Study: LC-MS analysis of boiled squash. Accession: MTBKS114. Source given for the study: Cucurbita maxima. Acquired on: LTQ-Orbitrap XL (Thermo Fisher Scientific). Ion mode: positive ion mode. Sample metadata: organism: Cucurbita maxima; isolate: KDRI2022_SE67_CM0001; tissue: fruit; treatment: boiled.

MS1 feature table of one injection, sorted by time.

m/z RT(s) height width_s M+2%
132.004 299 1.9e5 25 -
1101.696 299 1.6e5 22 -
173.030 299 9.2e4 23 -
235.187 299 8.0e4 10 -
551.351 299 7.6e4 15 -
102.091 301 1.1e5 15 -
469.354 301 6.3e4 18 -
143.040 301 6.1e4 25 -
130.086 303 1.7e5 7 -
204.027 303 9.0e4 20 -
130.008 303 8.8e4 23 -
163.133 303 8.7e4 25 -
176.032 303 7.3e4 20 -
127.039 303 6.0e4 26 -
540.612 304 3.2e5 17 -
131.081 304 3.1e5 7 -
391.284 304 1.5e5 25 -
1102.700 304 9.1e4 25 -
215.088 306 1.5e5 8 -
235.185 306 1.3e5 29 -
235.176 306 1.1e5 15 -
163.108 306 9.0e4 10 -
147.107 306 6.6e4 12 -
293.218 308 3.1e5 8 -
202.126 308 2.8e5 26 -
129.102 308 1.5e5 10 -
147.118 308 1.0e5 8 -
146.165 308 8.2e4 15 -
147.117 308 6.7e4 12 -
119.082 309 1.6e5 8 -
148.110 309 1.3e5 8 -
116.071 309 6.6e4 12 -
262.176 309 6.1e4 8 -
309.165 311 3.9e5 8 -
156.077 311 3.8e5 5 -
147.111 311 3.1e5 17 -
342.139 311 2.2e5 8 -
261.156 311 1.3e5 8 -
161.128 311 1.0e5 15 -
146.081 311 9.0e4 10 -
199.056 311 8.0e4 8 -
122.924 313 4.8e5 5 -
185.069 313 3.6e5 8 -
164.074 313 2.5e5 8 -
131.084 313 2.3e5 6 41
132.079 313 1.7e5 8 -
223.025 314 5.7e5 8 -
169.037 314 3.0e5 9 -
829.393 314 2.5e5 8 -
391.054 314 1.9e5 6 -
191.019 314 1.6e5 8 -
848.371 314 1.3e5 8 -
225.023 314 6.9e4 6 -
626.800 316 5.8e5 5 -
542.839 316 4.6e5 6 -
458.877 316 4.4e5 8 -
292.953 316 2.8e5 8 -
628.798 316 2.6e5 6 -
390.947 316 2.4e5 6 -
647.236 316 2.2e5 18 -
306.986 316 2.0e5 6 -
376.914 316 1.9e5 8 -
544.837 316 1.8e5 6 -
460.875 316 1.6e5 6 -
274.981 316 1.5e5 6 -
610.826 316 1.5e5 5 -
358.942 316 1.4e5 6 -
442.903 316 1.3e5 6 -
710.761 317 2.3e5 6 -
106.951 317 1.7e5 9 -
794.723 317 1.6e5 6 -
712.759 317 1.5e5 9 -
796.721 317 1.3e5 8 -
878.685 317 1.1e5 11 -
880.683 317 8.1e4 11 -
380.872 319 2.1e5 8 -
548.795 319 2.0e5 8 -
464.834 319 1.9e5 8 -
632.757 319 1.4e5 8 -
429.240 319 1.3e5 24 -
800.679 319 1.2e5 6 -
716.718 319 1.1e5 6 -
884.641 319 8.9e4 6 -
722.567 320 5.4e5 6 -
638.606 320 5.4e5 6 -
806.529 320 4.3e5 6 -
364.791 320 2.9e5 6 -
196.868 320 2.5e5 6 -
280.830 320 2.3e5 6 -
448.752 320 2.3e5 8 -
532.714 320 2.2e5 8 -
616.675 320 1.9e5 8 -
700.637 320 1.7e5 8 -
468.723 320 1.3e5 6 -
245.115 320 1.3e5 23 -
201.089 320 1.2e5 24 -
384.762 320 1.2e5 8 -
405.867 320 9.7e4 6 -
534.712 320 9.5e4 6 -
450.751 320 9.1e4 6 -
